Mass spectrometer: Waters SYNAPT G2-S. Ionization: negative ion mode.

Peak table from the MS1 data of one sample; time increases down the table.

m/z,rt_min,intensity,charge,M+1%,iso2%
251.017,10.68,1.9e2,-,-,-
285.170,10.68,1.8e2,-,-,-
241.047,10.74,4.5e2,-,-,-
279.126,10.74,3.1e2,-,-,-
136.892,10.74,2.3e2,-,-,-
263.131,10.74,2.0e2,-,-,-
215.093,10.74,1.6e2,-,-,-
474.286,10.79,3.9e2,-,-,-
295.178,10.79,3.1e2,-,-,-
666.062,10.79,3.0e2,-,-,-
281.141,10.79,2.8e2,-,-,-
193.089,10.79,2.5e2,-,-,-
323.168,10.79,2.4e2,-,-,-
503.322,10.79,2.2e2,-,-,-
763.579,10.79,2.1e2,-,-,-
906.625,10.84,6.2e2,-,-,-
113.926,10.84,3.0e2,-,-,-
756.558,10.84,2.9e2,-,-,-
295.156,10.84,2.8e2,-,-,-
378.919,10.84,2.5e2,-,-,-
295.182,10.84,2.0e2,-,-,-
240.027,10.84,1.9e2,-,-,-
481.428,10.89,3.6e2,-,-,-
267.197,10.89,2.9e2,-,-,-
199.027,10.89,1.8e2,-,-,-
249.808,10.94,3.0e2,-,-,-
185.082,10.94,2.9e2,-,-,-
379.217,10.94,2.7e2,-,-,-
510.311,10.94,2.2e2,-,-,-
641.631,10.99,3.8e2,-,-,-
337.186,10.99,3.1e2,-,-,-
325.166,10.99,2.9e2,-,-,-
297.169,10.99,2.3e2,-,-,-
505.354,10.99,2.1e2,-,-,-
345.138,11.04,2.5e2,-,-,-
181.052,11.04,2.5e2,-,-,-
299.201,11.04,2.0e2,-,-,-
323.164,11.04,1.9e2,-,-,-
455.251,11.04,1.9e2,-,-,-
165.021,11.09,3.5e2,-,-,-
412.193,11.09,3.2e2,-,-,-
249.033,11.09,2.6e2,-,-,-
323.124,11.09,2.5e2,-,-,-
209.084,11.09,2.3e2,-,-,-
212.980,11.09,2.3e2,-,-,-
269.135,11.09,1.9e2,-,-,-
118.966,11.17,2.6e2,-,-,-
429.155,11.17,2.0e2,-,-,-
342.203,11.22,3.3e2,-,-,-
391.253,11.22,2.4e2,-,-,-
488.309,11.22,2.1e2,-,-,-
367.359,11.22,2.0e2,-,-,-
479.376,11.27,2.8e2,-,-,-
196.062,11.27,2.6e2,-,-,-
267.124,11.27,2.6e2,-,-,-
411.242,11.27,1.9e2,-,-,-
571.499,11.27,1.7e2,-,-,-
385.163,11.27,1.7e2,-,-,-
966.667,11.32,6.0e2,1,68,-
395.262,11.32,3.6e2,-,-,-
286.145,11.32,3.6e2,-,-,-
405.267,11.32,3.0e2,-,-,-
817.514,11.32,3.0e2,-,-,-
514.326,11.32,2.5e2,-,-,-
805.625,11.32,2.4e2,-,-,-
267.234,11.32,2.3e2,-,-,-
693.536,11.32,2.2e2,-,-,-
167.107,11.32,2.2e2,-,-,-
255.161,11.32,2.1e2,-,-,-
354.219,11.32,1.8e2,-,-,-
756.557,11.37,6.3e2,-,-,-
829.648,11.37,5.0e2,-,-,-
209.096,11.37,2.4e2,-,-,-
220.146,11.37,2.3e2,-,-,-
1175.780,11.37,2.3e2,-,-,-
237.111,11.37,2.1e2,-,-,-
493.360,11.37,2.0e2,-,-,-
455.145,11.37,2.0e2,-,-,-
798.603,11.42,4.8e2,1,79,-
384.162,11.42,3.8e2,-,-,-
156.981,11.42,2.6e2,-,-,-
253.080,11.42,2.4e2,-,-,-
499.366,11.42,2.2e2,-,-,-
201.039,11.42,2.1e2,-,-,-
136.892,11.42,2.1e2,-,-,-
269.250,11.42,1.9e2,-,-,-
840.488,11.42,1.8e2,-,-,-
516.334,11.42,1.8e2,-,-,-
261.037,11.47,2.9e2,-,-,-
229.145,11.47,2.4e2,-,-,-
238.074,11.52,3.2e2,-,-,-
570.345,11.52,2.6e2,-,-,-
600.517,11.52,2.5e2,-,-,-
474.290,11.52,2.5e2,-,-,-
118.966,11.52,2.4e2,-,-,-
287.223,11.52,2.3e2,-,-,-
614.396,11.52,2.3e2,-,-,-
251.130,11.52,2.3e2,-,-,-
227.165,11.52,2.1e2,-,-,-
365.154,11.52,1.8e2,-,-,-
793.500,11.52,1.6e2,-,-,-
323.153,11.57,3.0e2,-,-,-
485.349,11.57,2.8e2,-,-,-
685.434,11.57,2.7e2,-,-,-
773.488,11.57,2.4e2,-,-,-
176.961,11.57,2.3e2,-,-,-
222.041,11.57,2.2e2,-,-,-
545.318,11.57,2.0e2,-,-,-
281.105,11.57,1.9e2,-,-,-
399.276,11.57,1.8e2,-,-,-
395.249,11.65,3.4e2,-,-,-
166.033,11.65,3.3e2,-,-,-
291.079,11.65,3.0e2,-,-,-
223.100,11.65,2.8e2,-,-,-
617.357,11.65,2.4e2,-,-,-
453.397,11.65,2.3e2,-,-,-
131.013,11.70,2.9e2,-,-,-
295.180,11.70,2.4e2,-,-,-
254.043,11.70,1.7e2,-,-,-
798.605,11.75,5.7e2,-,-,-
950.682,11.75,5.6e2,-,-,-
860.633,11.75,4.6e2,-,-,-
224.804,11.75,3.9e2,-,-,-
342.200,11.75,3.5e2,-,-,-
962.663,11.75,2.9e2,-,-,-
333.208,11.75,2.8e2,-,-,-
327.219,11.75,2.2e2,-,-,-
565.324,11.75,2.2e2,-,-,-
499.306,11.75,1.8e2,-,-,-
206.010,11.75,1.6e2,-,-,-
201.994,11.80,4.0e2,-,-,-
258.052,11.80,2.8e2,-,-,-
237.114,11.80,2.7e2,-,-,-
395.318,11.80,2.3e2,-,-,-
223.985,11.80,1.9e2,-,-,-
173.031,11.80,1.8e2,-,-,-
193.161,11.80,1.7e2,-,-,-
695.318,11.80,1.6e2,-,-,-
113.926,11.85,3.1e2,-,-,-
309.207,11.85,3.1e2,-,-,-
171.066,11.85,3.1e2,-,-,-
337.184,11.85,2.8e2,-,-,-
533.388,11.85,2.6e2,-,-,-
196.987,11.85,2.5e2,-,-,-
134.047,11.85,2.3e2,-,-,-
269.138,11.85,2.2e2,-,-,-
153.973,11.85,2.2e2,-,-,-
306.919,11.85,1.9e2,-,-,-
697.489,11.85,1.7e2,-,-,-
322.215,11.90,3.1e2,-,-,-
621.015,11.90,2.7e2,-,-,-
146.986,11.90,2.7e2,-,-,-
171.983,11.90,2.7e2,-,-,-
298.130,11.90,2.4e2,-,-,-
279.125,11.90,2.2e2,-,-,-
669.459,11.90,2.0e2,-,-,-
262.075,11.90,1.9e2,-,-,-
380.166,11.90,1.8e2,-,-,-
351.148,11.90,1.7e2,-,-,-
145.931,11.95,3.8e2,-,-,-
225.150,11.95,3.3e2,-,-,-
201.114,11.95,3.1e2,-,-,-
682.537,11.95,3.0e2,-,-,-
397.334,11.95,2.7e2,-,-,-
160.892,11.95,2.6e2,-,-,-
297.170,11.95,2.6e2,-,-,-
527.317,11.95,2.5e2,-,-,-
474.286,11.95,2.4e2,-,-,-
383.146,11.95,2.3e2,-,-,-
367.360,11.95,2.2e2,-,-,-
263.166,11.95,2.2e2,-,-,-
195.029,11.95,2.0e2,-,-,-
168.924,11.95,1.8e2,-,-,-
170.945,11.95,1.6e2,-,-,-
126.905,12.00,5.6e2,-,-,-
103.976,12.00,5.3e2,-,-,-
166.956,12.00,4.5e2,-,-,-
144.982,12.00,2.9e2,-,-,-
333.140,12.00,2.8e2,-,-,-
274.982,12.00,2.6e2,-,-,-
377.163,12.00,2.0e2,-,-,-
68.996,12.00,1.8e2,-,-,-
752.564,12.05,5.1e2,-,-,-
395.390,12.05,3.4e2,-,-,-
337.169,12.05,3.1e2,-,-,-
269.176,12.05,2.6e2,-,-,-
287.187,12.05,2.4e2,-,-,-
215.129,12.05,2.2e2,-,-,-
325.141,12.05,2.0e2,-,-,-
224.057,12.05,2.0e2,-,-,-
187.134,12.05,1.8e2,-,-,-
308.150,12.05,1.8e2,-,-,-
179.037,12.13,2.6e2,-,-,-
384.936,12.13,2.4e2,-,-,-
424.180,12.13,2.2e2,-,-,-
275.167,12.13,2.0e2,-,-,-
467.284,12.13,1.8e2,-,-,-
412.194,12.18,3.7e2,-,-,-
812.543,12.18,3.1e2,-,-,-
339.180,12.18,3.0e2,-,-,-
117.927,12.18,2.3e2,-,-,-
505.357,12.18,2.2e2,-,-,-
354.219,12.18,1.9e2,-,-,-
353.143,12.23,5.3e2,-,-,-
328.184,12.23,3.7e2,-,-,-
353.163,12.23,3.4e2,-,-,-
573.437,12.23,3.4e2,-,-,-
323.165,12.23,2.7e2,-,-,-
529.307,12.23,2.6e2,-,-,-
387.288,12.23,2.5e2,-,-,-
209.094,12.23,2.4e2,-,-,-
200.964,12.23,2.0e2,-,-,-
411.239,12.23,1.9e2,-,-,-
220.148,12.28,3.4e2,-,-,-
186.113,12.28,3.3e2,-,-,-
285.243,12.28,2.6e2,-,-,-
197.154,12.28,2.2e2,-,-,-
265.110,12.28,1.9e2,-,-,-
783.640,12.33,4.1e2,-,-,-
716.485,12.33,3.6e2,-,-,-
942.648,12.33,3.4e2,-,-,-
397.164,12.33,2.4e2,-,-,-
290.142,12.33,2.4e2,-,-,-
395.318,12.33,1.7e2,-,-,-
313.165,12.38,4.2e2,-,-,-
350.127,12.38,1.9e2,-,-,-
237.112,12.43,2.6e2,-,-,-
156.894,12.43,2.5e2,-,-,-
225.080,12.43,2.4e2,-,-,-
469.160,12.43,2.2e2,-,-,-
223.062,12.43,2.2e2,-,-,-
497.334,12.43,2.2e2,-,-,-
253.083,12.43,1.7e2,-,-,-
261.040,12.43,1.6e2,-,-,-
820.589,12.49,3.7e2,-,-,-
323.125,12.49,2.5e2,-,-,-
354.209,12.49,2.3e2,-,-,-
144.983,12.49,2.2e2,-,-,-
383.153,12.49,2.1e2,-,-,-
327.128,12.54,4.1e2,-,-,-
601.531,12.54,3.4e2,-,-,-
968.671,12.54,2.2e2,-,-,-
455.251,12.54,2.2e2,-,-,-
145.087,12.54,1.8e2,-,-,-
144.923,12.61,4.0e2,-,-,-
240.027,12.61,2.6e2,-,-,-
160.976,12.61,2.5e2,-,-,-
193.089,12.61,2.1e2,-,-,-
789.617,12.61,1.9e2,-,-,-
256.237,12.66,3.1e2,-,-,-
617.358,12.66,2.0e2,-,-,-
244.986,12.66,2.0e2,-,-,-
489.303,12.66,2.0e2,-,-,-
209.084,12.66,1.9e2,-,-,-
269.248,12.66,1.9e2,-,-,-
214.052,12.72,2.9e2,-,-,-
117.920,12.72,2.6e2,-,-,-
173.118,12.72,2.1e2,-,-,-
378.157,12.72,2.1e2,-,-,-
642.380,12.72,1.9e2,-,-,-
602.534,12.72,1.7e2,-,-,-
626.549,12.77,2.9e2,-,-,-
251.131,12.77,2.9e2,-,-,-
131.013,12.77,2.4e2,-,-,-
93.046,12.77,2.2e2,-,-,-
351.191,12.77,1.9e2,-,-,-
153.973,12.77,1.8e2,-,-,-
399.183,12.77,1.7e2,-,-,-
169.087,12.82,2.6e2,-,-,-
323.168,12.82,2.4e2,-,-,-
187.041,12.82,2.1e2,-,-,-
839.493,12.87,4.5e2,-,-,-
114.989,12.87,3.0e2,-,-,-
433.192,12.87,2.6e2,-,-,-
159.894,12.87,2.5e2,-,-,-
176.959,12.87,2.5e2,-,-,-
183.005,12.87,2.4e2,-,-,-
267.125,12.87,2.3e2,-,-,-
258.052,12.87,2.3e2,-,-,-
365.160,12.87,2.2e2,-,-,-
197.992,12.92,2.7e2,-,-,-
338.208,12.92,2.3e2,-,-,-
407.249,12.92,1.9e2,-,-,-
399.277,12.92,1.8e2,-,-,-
884.641,12.97,4.7e2,-,-,-
100.926,12.97,4.0e2,-,-,-
308.154,12.97,2.5e2,-,-,-
238.073,12.97,2.3e2,-,-,-
180.077,12.97,2.1e2,-,-,-
197.022,12.97,1.7e2,-,-,-
963.662,12.97,1.7e2,-,-,-
185.082,13.02,2.3e2,-,-,-
350.128,13.02,2.3e2,-,-,-
738.488,13.02,1.9e2,-,-,-
847.659,13.10,4.4e2,-,-,-
544.315,13.10,3.6e2,-,-,-
269.140,13.10,2.7e2,-,-,-
443.304,13.10,2.2e2,-,-,-
117.928,13.10,2.2e2,-,-,-
208.025,13.10,2.0e2,-,-,-
297.022,13.15,2.7e2,-,-,-
529.464,13.20,4.2e2,-,-,-
165.021,13.20,3.5e2,-,-,-
68.996,13.20,2.1e2,-,-,-
146.985,13.20,2.1e2,-,-,-
215.129,13.25,2.8e2,-,-,-
262.075,13.25,2.4e2,-,-,-
336.229,13.30,3.6e2,-,-,-
331.122,13.30,2.3e2,-,-,-
410.163,13.30,2.2e2,-,-,-
342.202,13.35,4.1e2,-,-,-
666.062,13.35,2.9e2,-,-,-
337.181,13.35,2.8e2,-,-,-
297.170,13.35,2.4e2,-,-,-
395.261,13.40,5.7e2,-,-,-
391.253,13.40,3.1e2,-,-,-
245.085,13.40,2.9e2,-,-,-
166.034,13.40,2.8e2,-,-,-
196.062,13.40,2.8e2,-,-,-
338.209,13.40,2.7e2,-,-,-
669.458,13.45,3.5e2,-,-,-
227.166,13.45,3.3e2,-,-,-
401.125,13.45,3.1e2,-,-,-
382.180,13.50,5.1e2,-,-,-
409.406,13.50,4.4e2,-,-,-
393.232,13.50,4.0e2,-,-,-
313.105,13.50,3.6e2,-,-,-
369.175,13.50,3.5e2,-,-,-
571.349,13.58,6.8e2,-,-,-
207.069,13.58,6.6e2,-,-,-
270.209,13.58,6.5e2,-,-,-
485.350,13.58,6.2e2,-,-,-
327.255,13.58,5.7e2,-,-,-
335.190,13.58,5.6e2,-,-,-
337.239,13.58,4.8e2,-,-,-
441.203,13.58,4.8e2,-,-,-
263.131,13.58,4.5e2,-,-,-
718.370,13.58,4.4e2,-,-,-
473.307,13.58,4.4e2,-,-,-
712.611,13.58,4.2e2,-,-,-
401.127,13.58,4.0e2,-,-,-
425.259,13.58,4.0e2,-,-,-
499.307,13.58,3.9e2,-,-,-
365.236,13.58,3.7e2,-,-,-
337.168,13.58,3.6e2,-,-,-
382.250,13.58,3.4e2,-,-,-
600.381,13.63,6.2e2,-,-,-
817.515,13.63,6.2e2,-,-,-
285.244,13.63,6.0e2,-,-,-
313.203,13.63,5.6e2,-,-,-
641.430,13.63,5.6e2,-,-,-
481.334,13.63,5.4e2,-,-,-
643.381,13.63,5.3e2,-,-,-
413.236,13.63,5.2e2,-,-,-
499.366,13.63,5.1e2,-,-,-
398.233,13.63,5.1e2,-,-,-
471.333,13.63,5.0e2,-,-,-
291.081,13.63,4.8e2,-,-,-
631.496,13.63,4.7e2,-,-,-
669.461,13.63,4.6e2,-,-,-
383.318,13.63,4.6e2,-,-,-
327.163,13.63,4.4e2,-,-,-
365.200,13.63,4.2e2,-,-,-
648.373,13.63,4.2e2,-,-,-
339.255,13.63,4.2e2,-,-,-
777.537,13.63,4.2e2,-,-,-
569.305,13.63,4.0e2,-,-,-
459.328,13.63,4.0e2,-,-,-
517.196,13.63,3.9e2,-,-,-
357.163,13.63,3.7e2,-,-,-
433.336,13.63,3.6e2,-,-,-
267.125,13.63,3.5e2,-,-,-
363.221,13.63,3.5e2,-,-,-
249.116,13.68,6.6e2,-,-,-
600.527,13.68,5.4e2,-,-,-
333.208,13.68,5.4e2,-,-,-
365.155,13.68,5.2e2,-,-,-
239.067,13.68,5.1e2,-,-,-
527.317,13.68,5.0e2,-,-,-
805.413,13.68,4.9e2,-,-,-
641.474,13.68,4.8e2,-,-,-
257.213,13.68,4.6e2,-,-,-
500.306,13.68,4.2e2,-,-,-
644.386,13.68,4.2e2,-,-,-
333.264,13.68,4.2e2,-,-,-
249.033,13.68,4.2e2,-,-,-
193.089,13.68,4.0e2,-,-,-
269.249,13.68,3.8e2,-,-,-
405.268,13.68,3.8e2,-,-,-
599.382,13.68,3.8e2,-,-,-
299.187,13.68,3.7e2,-,-,-
429.153,13.68,3.7e2,-,-,-
469.287,13.68,3.7e2,-,-,-
327.220,13.68,3.6e2,-,-,-
807.430,13.68,3.5e2,-,-,-
349.242,13.68,3.4e2,-,-,-
688.395,13.68,3.3e2,-,-,-
439.381,13.73,6.8e2,-,-,-
367.286,13.73,6.7e2,-,-,-
313.168,13.73,6.2e2,-,-,-
